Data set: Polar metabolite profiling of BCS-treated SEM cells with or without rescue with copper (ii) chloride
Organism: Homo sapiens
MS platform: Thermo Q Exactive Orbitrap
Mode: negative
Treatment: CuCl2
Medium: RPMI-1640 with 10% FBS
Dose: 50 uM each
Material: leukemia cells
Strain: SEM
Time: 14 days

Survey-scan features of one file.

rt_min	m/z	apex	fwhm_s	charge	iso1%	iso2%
12.57	76.012	1.3e5	108	-	-	-
12.57	154.966	1.2e5	12	-	-	-
12.57	213.004	1.1e5	8	-	-	-
12.59	381.048	4.7e5	12	-	-	-
12.59	337.041	1.8e5	14	-	-	-
12.60	245.030	7.7e5	10	-	-	-
12.60	304.079	3.7e5	9	-	-	-
12.60	369.000	1.7e5	10	-	-	-
12.60	135.971	1.3e5	8	-	-	-
12.60	166.015	1.2e5	33	-	-	-
12.60	103.004	1.2e5	81	-	-	-
12.62	146.025	1.5e5	58	-	-	-
12.62	137.036	1.2e5	345	-	-	-
12.65	182.010	1.6e5	352	-	-	-
12.65	93.019	1.3e5	175	-	-	-
12.67	229.035	1.5e5	22	-	-	-
12.69	289.020	3.1e5	15	1	13	-
12.70	201.004	3.4e5	12	-	-	-
12.70	343.031	2.4e5	15	-	-	-
12.75	275.041	4.5e5	11	-	-	-
12.75	327.036	2.8e5	15	-	-	-
12.75	305.052	2.8e5	17	1	14	-
12.75	283.046	2.6e5	11	-	-	-
12.75	161.009	2.6e5	23	-	-	-
12.75	307.031	1.6e5	15	-	-	-
12.77	117.019	7.9e5	14	-	-	-
12.77	209.009	3.8e5	15	-	-	-
12.77	317.052	1.5e5	29	-	-	-
12.77	201.041	1.1e5	15	-	-	-
12.79	422.088	1.2e5	10	-	-	-
12.82	545.065	1.8e5	12	1	34	13
12.83	357.047	1.2e6	12	1	14	-
12.83	313.057	4.7e5	21	1	16	-
12.83	295.885	3.7e5	23	-	-	-
12.83	255.015	2.2e5	14	-	-	-
12.83	199.098	1.3e5	351	-	-	-
12.83	236.037	1.2e5	12	-	-	-
12.85	297.883	2.4e5	23	1	14	-
12.85	219.015	3.5e5	11	-	-	-
12.85	169.014	1.4e5	32	-	-	-
12.85	445.063	1.1e5	49	1	29	-
12.93	236.020	1.3e5	11	1	9	-
12.95	251.974	1.7e5	20	-	-	-
12.95	216.015	1.3e5	15	-	-	-
12.98	116.983	1.9e6	23	1	4	-
12.98	233.030	5.2e5	14	-	-	-
13.00	189.004	1.2e6	11	1	7	-
13.00	197.009	4.5e5	14	-	-	-
13.00	253.985	2.8e5	19	-	-	-
13.00	250.966	1.7e5	14	-	-	-
13.00	254.977	1.3e5	17	-	-	-
13.03	145.014	2.5e5	15	-	-	-
13.05	381.031	8.4e5	12	1	13	-
13.05	375.057	4.4e5	26	1	19	-
13.05	353.036	3.3e5	13	1	15	-
13.05	237.871	2.5e5	28	-	-	-
13.05	198.004	1.8e5	100	-	-	-
13.05	242.873	1.6e5	23	-	-	-
13.08	240.871	3.8e5	27	-	-	-
13.10	271.010	4.0e5	11	1	10	-
13.10	309.047	2.7e5	15	1	16	-
13.10	162.894	1.2e5	24	-	-	-
13.12	543.952	7.8e5	17	1	25	17
13.12	238.870	2.8e5	27	-	-	-
13.12	271.473	2.6e5	16	2	26	-
13.12	442.017	1.2e5	18	-	-	-
13.13	521.983	1.6e6	15	1	12	-
13.13	273.025	5.2e5	15	-	-	-
13.13	345.047	2.4e5	17	1	9	-
13.13	234.872	2.3e5	26	-	-	-
13.13	544.952	1.8e5	17	-	-	-
13.13	331.031	1.6e5	17	-	-	-
13.13	565.936	1.4e5	14	1	31	21
13.13	236.871	1.4e5	28	-	-	-
13.13	144.111	1.4e5	354	-	-	-
13.13	166.044	1.1e5	222	-	-	-
13.16	579.029	4.3e5	10	1	17	4
13.16	239.871	1.7e5	27	-	-	-
13.16	574.908	1.2e5	18	-	-	-
13.18	243.015	1.7e5	19	-	-	-
13.18	315.036	1.5e5	60	-	-	-
13.20	405.068	1.3e5	18	-	-	-
13.21	159.030	8.1e5	12	1	6	-
13.23	231.015	1.0e6	12	1	9	-
13.23	261.025	6.5e5	9	1	9	-
13.23	245.030	3.2e5	17	-	-	-
13.23	189.041	2.9e5	14	-	-	-
13.23	229.959	2.1e5	26	-	-	-
13.23	124.988	1.4e5	44	-	-	-
13.26	313.998	4.4e5	12	1	13	-
13.26	187.966	1.6e5	15	-	-	-
13.33	227.020	1.7e5	23	-	-	-
13.35	255.015	6.3e5	11	-	-	-
13.36	125.024	2.1e5	15	-	-	-
13.36	151.004	1.7e5	12	-	-	-
13.36	287.041	1.7e5	12	-	-	-
13.36	203.020	1.6e5	14	-	-	-
13.36	211.025	1.4e5	14	-	-	-
13.38	257.030	3.1e5	11	1	11	-
13.38	215.020	1.7e5	14	-	-	-
13.38	217.036	1.6e5	58	-	-	-
13.38	153.019	1.3e5	12	-	-	-
13.41	215.997	3.2e5	15	-	-	-
13.46	258.921	3.4e5	291	-	-	-
13.46	213.004	3.1e5	12	-	-	-
13.49	228.932	1.1e5	42	-	-	-
13.59	140.983	7.1e5	14	-	-	-
13.59	232.925	4.6e5	39	-	-	-
13.59	313.931	1.2e5	38	-	-	-
13.61	320.896	1.2e5	45	1	21	-
13.64	225.004	1.3e5	15	-	-	-
13.66	193.014	3.1e5	11	-	-	-
13.66	235.954	1.1e5	35	-	-	-
13.69	173.958	2.8e5	73	-	-	-
13.86	271.010	1.3e5	11	-	-	-
13.87	110.024	6.3e5	6	-	-	-
13.87	209.009	1.5e5	12	-	-	-
13.87	294.994	1.3e5	12	-	-	-
13.89	284.041	3.0e5	10	1	14	-
13.89	358.019	2.0e5	11	1	25	-
13.89	243.015	1.2e5	12	-	-	-
13.89	427.053	1.2e5	17	-	-	-
13.91	685.100	2.6e5	9	-	-	-
13.91	386.009	1.4e5	14	-	-	-
13.91	423.040	1.3e5	9	-	-	-
13.92	342.045	1.9e6	11	1	12	3
13.92	216.051	6.2e5	11	-	-	-
13.92	159.528	6.1e5	12	-	-	-
13.92	663.116	5.2e5	8	1	29	7
13.92	424.036	4.1e5	9	1	21	-
13.92	502.013	3.9e5	8	1	24	9
13.92	172.062	2.4e5	9	-	-	-
13.92	641.135	2.0e5	6	1	16	-
13.92	196.062	2.0e5	11	-	-	-
13.92	146.046	1.9e5	14	-	-	-
13.94	364.027	4.8e5	13	1	14	-
13.94	419.988	2.3e5	9	1	19	-
13.94	227.020	1.3e5	15	-	-	-
13.94	380.000	1.2e5	11	1	11	-
13.94	183.103	1.2e5	349	-	-	-
13.94	127.077	1.1e5	349	-	-	-
13.97	157.014	3.1e5	11	-	-	-
13.99	303.037	1.6e5	15	-	-	-
14.02	153.113	3.2e5	23	-	-	-
14.09	259.010	2.5e5	12	1	10	-
14.12	276.932	1.7e5	297	-	-	-
14.25	166.054	7.2e5	17	-	-	-
14.25	298.914	1.9e5	32	-	-	-
14.37	272.883	1.5e6	55	-	-	-
14.37	195.906	8.3e5	51	1	8	-
14.37	273.883	3.0e5	56	-	-	-
14.37	350.861	2.9e5	35	1	25	-
14.37	196.903	2.2e5	53	-	-	-
14.37	135.971	1.6e5	126	-	-	-
14.37	274.880	1.4e5	29	-	-	-
14.37	239.140	1.2e5	56	-	-	-
14.40	76.970	4.7e5	297	-	-	-
14.42	117.929	2.4e5	61	-	-	-
14.42	114.934	1.3e5	33	-	-	-
14.45	131.083	9.3e5	9	-	-	-
14.45	192.912	2.6e5	48	-	-	-
14.45	112.986	1.3e5	354	-	-	-
14.45	221.155	1.2e5	172	-	-	-
14.47	235.079	2.2e5	24	-	-	-
14.50	178.060	2.6e5	23	-	-	-
14.50	369.199	2.2e5	15	1	16	-
14.52	131.083	1.1e6	12	1	6	-
14.52	174.955	2.5e5	246	-	-	-
14.52	182.109	1.1e5	21	-	-	-
14.55	195.086	6.2e5	23	1	7	-
14.55	138.094	4.0e5	21	-	-	-
14.55	163.074	3.9e5	65	-	-	-
14.55	379.207	1.7e5	15	-	-	-
14.55	156.078	1.1e5	20	-	-	-
14.57	205.095	2.9e5	21	-	-	-
14.57	154.062	1.6e5	53	-	-	-
14.62	166.054	6.1e5	12	-	-	-
14.72	233.972	1.4e5	21	-	-	-
14.82	293.176	1.2e6	379	-	-	-
14.82	166.054	6.6e5	14	-	-	-
14.82	209.009	1.6e5	24	-	-	-
14.93	166.054	6.6e5	5	-	-	-
14.95	154.948	1.3e6	247	-	-	-
14.95	155.947	1.5e5	233	-	-	-
15.03	252.999	1.3e5	41	-	-	-
15.05	166.054	6.8e5	11	-	-	-
15.08	313.931	1.6e5	20	-	-	-
15.16	173.958	3.6e5	246	-	-	-
15.16	381.970	3.4e5	20	1	14	-
15.18	235.954	1.4e5	8	-	-	-
15.21	166.054	7.1e5	6	-	-	-
15.26	381.988	1.3e5	15	-	-	-
15.31	233.924	1.2e5	159	-	-	-
15.33	166.055	7.2e5	8	-	-	-
15.33	89.024	5.9e5	35	-	-	-
15.41	213.982	2.4e5	18	-	-	-
15.43	378.989	4.7e5	15	1	16	-
15.45	411.964	9.2e5	16	-	-	-
15.49	166.054	6.8e5	6	-	-	-
15.54	412.956	5.0e5	15	1	18	-
15.61	138.020	7.4e5	59	-	-	-
15.64	166.054	6.4e5	5	1	7	-
15.71	245.954	1.5e5	18	-	-	-
15.74	93.019	1.3e5	40	-	-	-
15.74	155.000	1.3e5	223	-	-	-
15.76	444.948	6.0e5	18	1	18	13
15.79	336.899	1.9e5	114	-	-	-
15.82	166.054	6.7e5	11	1	7	-
15.92	351.003	2.3e5	16	-	-	-
16.02	166.054	6.3e5	9	-	-	-
16.04	89.024	6.4e5	44	-	-	-
16.10	166.055	7.1e5	17	-	-	-
16.12	214.984	1.6e5	14	-	-	-
16.22	232.925	8.5e5	154	-	-	-
16.22	292.892	2.9e5	94	-	-	-
16.22	310.902	2.8e5	78	-	-	-
16.22	237.125	2.4e5	343	1	19	-
16.22	170.997	2.3e5	105	-	-	-
16.22	208.935	1.4e5	113	-	-	-
16.22	200.987	1.2e5	84	-	-	-
16.22	370.870	1.2e5	45	-	-	-
16.25	231.975	6.4e5	15	1	10	-
16.25	467.142	2.1e5	86	1	23	-
16.25	283.962	1.2e5	43	-	-	-
16.30	484.880	2.1e5	67	-	-	-
16.32	93.019	1.3e5	8	-	-	-
16.40	80.965	4.1e5	27	-	-	-
16.45	406.903	8.0e5	121	1	21	15
16.50	236.106	1.8e5	331	-	-	-
16.55	261.966	1.1e6	17	1	7	5
16.55	294.180	2.3e5	352	-	-	-
16.58	89.024	6.1e5	31	-	-	-
16.60	194.940	1.2e5	197	-	-	-
16.60	93.019	1.1e5	18	-	-	-
16.65	166.054	6.6e5	23	-	-	-
16.71	329.925	1.1e5	122	-	-	-
16.73	156.943	2.1e5	264	-	-	-
16.80	313.931	1.4e5	55	-	-	-
17.04	138.020	7.1e5	69	-	-	-
17.04	392.864	1.5e5	159	-	-	-
17.16	314.886	2.4e5	160	-	-	-
17.19	328.925	5.6e5	163	-	-	-
17.24	89.024	6.2e5	6	-	-	-
17.24	94.993	4.6e5	92	-	-	-
17.34	89.024	5.3e5	9	-	-	-
17.50	76.970	4.1e5	71	-	-	-
17.52	94.993	5.4e5	23	-	-	-
17.57	250.948	3.5e5	151	-	-	-
17.60	166.054	6.2e5	22	-	-	-
17.68	89.024	5.2e5	6	-	-	-
17.73	80.965	3.9e5	8	-	-	-
17.83	138.020	6.3e5	26	-	-	-
17.83	94.993	5.9e5	8	-	-	-
17.83	89.024	5.5e5	11	-	-	-
17.86	154.960	2.3e5	132	-	-	-
17.93	166.054	5.6e5	6	-	-	-
17.96	254.919	2.1e5	95	-	-	-
17.98	94.993	5.8e5	8	-	-	-
18.01	89.024	5.3e5	11	-	-	-
18.03	138.020	5.7e5	9	-	-	-
18.03	354.879	1.7e5	62	-	-	-
18.06	172.970	3.1e5	141	-	-	-
18.06	204.913	1.3e5	124	-	-	-
18.09	94.993	6.1e5	17	-	-	-
18.11	376.861	1.3e5	31	-	-	-
18.16	194.952	1.1e5	50	-	-	-
18.18	350.870	1.3e5	27	-	-	-
18.19	122.968	5.0e5	8	-	-	-
18.19	416.842	1.2e5	6	-	-	-
18.26	144.975	1.1e6	6	-	-	-
18.29	134.986	1.6e5	14	-	-	-
18.31	873.384	3.9e5	9	-	-	-
18.31	873.717	1.5e5	4	-	-	-
18.34	99.006	1.5e5	6	-	-	-
18.34	792.746	1.3e5	6	-	-	-
18.34	180.958	1.1e5	223	-	-	-
18.36	162.952	5.4e5	9	-	-	-
18.36	82.974	3.9e5	13	-	-	-
18.36	200.957	2.9e5	22	-	-	-
18.36	226.018	1.2e5	6	-	-	-
18.39	188.930	1.9e5	10	-	-	-
18.39	438.865	1.8e5	28	-	-	-
18.39	417.861	1.4e5	10	-	-	-
18.41	162.969	2.7e5	7	-	-	-
18.41	91.639	2.6e5	6	-	-	-
18.41	222.915	1.8e5	4	-	-	-
18.41	79.865	1.4e5	6	-	-	-
18.41	334.736	1.4e5	6	-	-	-
18.41	646.789	1.4e5	23	-	-	-
18.41	456.834	1.3e5	6	-	-	-
18.41	246.930	1.1e5	8	-	-	-
18.44	134.973	5.6e5	16	-	-	-
18.44	186.972	2.7e5	7	-	-	-
18.44	505.833	2.2e5	4	-	-	-
18.44	244.906	2.1e5	14	-	-	-
18.44	115.001	2.0e5	16	-	-	-
18.44	73.978	1.6e5	6	-	-	-
18.44	295.038	1.5e5	24	-	-	-
18.44	403.877	1.3e5	6	-	-	-
18.44	188.870	1.3e5	10	-	-	-
18.44	315.902	1.3e5	4	-	-	-
18.44	393.982	1.2e5	27	-	-	-
18.44	271.945	1.2e5	7	-	-	-
18.46	420.864	2.2e5	13	-	-	-
18.46	228.913	1.5e5	7	-	-	-
18.46	628.831	1.3e5	16	-	-	-
18.46	295.907	1.8e6	25	-	-	-
18.46	256.927	1.1e6	22	-	-	-
18.46	162.953	9.4e5	15	-	-	-
18.46	228.944	8.0e5	25	-	-	-
18.46	983.679	6.3e5	20	-	-	-
18.46	696.776	4.0e5	16	-	-	-
18.46	162.904	4.0e5	4	-	-	-
18.46	306.922	3.4e5	37	-	-	-
18.46	228.837	3.4e5	6	-	-	-
18.46	294.921	3.2e5	7	-	-	-
18.46	878.215	3.1e5	22	-	-	-
18.46	454.352	2.8e5	16	-	-	-
18.46	71.011	2.7e5	15	-	-	-
18.46	683.778	2.2e5	15	-	-	-
18.46	567.831	2.0e5	15	-	-	-
18.46	690.279	1.8e5	6	-	-	-
18.46	527.330	1.8e5	4	-	-	-
18.46	293.920	1.6e5	6	-	-	-
18.46	574.821	1.5e5	13	-	-	-
18.48	229.021	2.2e5	12	-	-	-
18.48	294.876	1.9e5	23	-	-	-
18.48	368.384	2.0e6	19	2	69	-
18.48	164.964	1.3e6	28	-	-	-
18.48	789.409	8.6e5	19	-	-	-
18.48	860.053	8.1e5	18	-	-	-
18.48	162.966	7.7e5	13	-	-	-
18.48	873.385	7.5e5	13	-	-	-
18.48	228.941	6.8e5	23	-	-	-
18.48	303.909	6.0e5	8	-	-	-
18.48	772.751	4.6e5	16	-	-	-
18.48	314.919	4.4e5	18	-	-	-
18.48	375.923	2.6e5	21	-	-	-
18.48	211.953	2.6e5	22	-	-	-
18.48	383.889	2.5e5	21	-	-	-
18.48	286.891	2.5e5	15	-	-	-
18.48	241.217	1.7e5	9	-	-	-
18.48	439.863	1.5e5	10	-	-	-
18.48	198.984	1.5e5	12	-	-	-
18.50	228.956	2.6e5	24	-	-	-
18.50	384.876	2.1e5	19	-	-	-
18.51	877.714	1.7e6	19	-	-	-
18.51	560.317	8.1e5	10	2	50	-
18.51	864.725	8.0e5	18	-	-	-
18.51	838.063	7.8e5	9	-	-	-
18.51	970.689	7.0e5	15	-	-	-
18.51	123.971	5.2e5	25	-	-	-
18.51	145.984	4.4e5	28	-	-	-
18.51	208.954	3.7e5	18	-	-	-
18.51	79.865	3.1e5	9	-	-	-
18.51	555.827	2.5e5	12	-	-	-
18.51	352.863	2.5e5	9	-	-	-
18.51	478.857	2.3e5	29	-	-	-
18.51	168.962	2.2e5	6	-	-	-
18.51	454.852	2.1e5	12	-	-	-
18.51	601.805	1.6e5	10	-	-	-
18.51	399.884	1.4e5	7	-	-	-
18.51	73.727	1.1e5	6	-	-	-
18.53	468.855	3.8e5	19	-	-	-
18.53	310.935	2.0e6	20	-	-	-
18.53	484.850	2.0e6	20	1	12	-
18.53	269.958	1.7e6	20	-	-	-
18.53	376.907	1.7e6	22	-	-	-
18.53	908.711	1.6e6	19	-	-	-
18.53	897.709	1.4e6	18	-	-	-
18.53	526.828	1.3e6	19	1	6	-
18.53	343.897	9.8e5	22	-	-	-
18.53	82.975	9.7e5	10	-	-	-
18.53	482.871	8.7e5	19	-	-	-
18.53	767.419	7.9e5	18	-	-	-
18.53	313.918	7.5e5	20	-	-	-
18.53	825.231	6.7e5	12	-	-	-
18.53	683.444	6.5e5	9	-	-	-
18.53	845.230	6.4e5	12	-	-	-
18.53	739.262	6.1e5	13	-	-	-
18.53	480.852	5.0e5	20	-	-	-
18.53	732.095	4.9e5	22	-	-	-
18.53	244.963	4.2e5	3	-	-	-
18.53	489.853	3.9e5	12	-	-	-
18.53	315.402	3.9e5	4	-	-	-
18.53	522.863	3.8e5	20	-	-	-
18.53	389.877	3.8e5	15	-	-	-
18.53	180.926	3.4e5	7	-	-	-
18.53	76.200	2.1e5	10	-	-	-
18.53	103.413	2.0e5	7	-	-	-
18.53	374.888	2.0e5	13	-	-	-
18.53	540.819	1.9e5	7	-	-	-
18.53	70.313	1.8e5	19	-	-	-
18.53	392.855	1.7e5	6	-	-	-
18.53	83.726	1.7e5	7	-	-	-
18.53	648.121	1.4e5	15	-	-	-
18.53	505.835	1.2e5	7	-	-	-
18.55	652.791	2.1e6	19	1	13	44
18.55	401.370	1.9e6	19	-	-	-
18.55	277.925	1.4e6	22	-	-	-
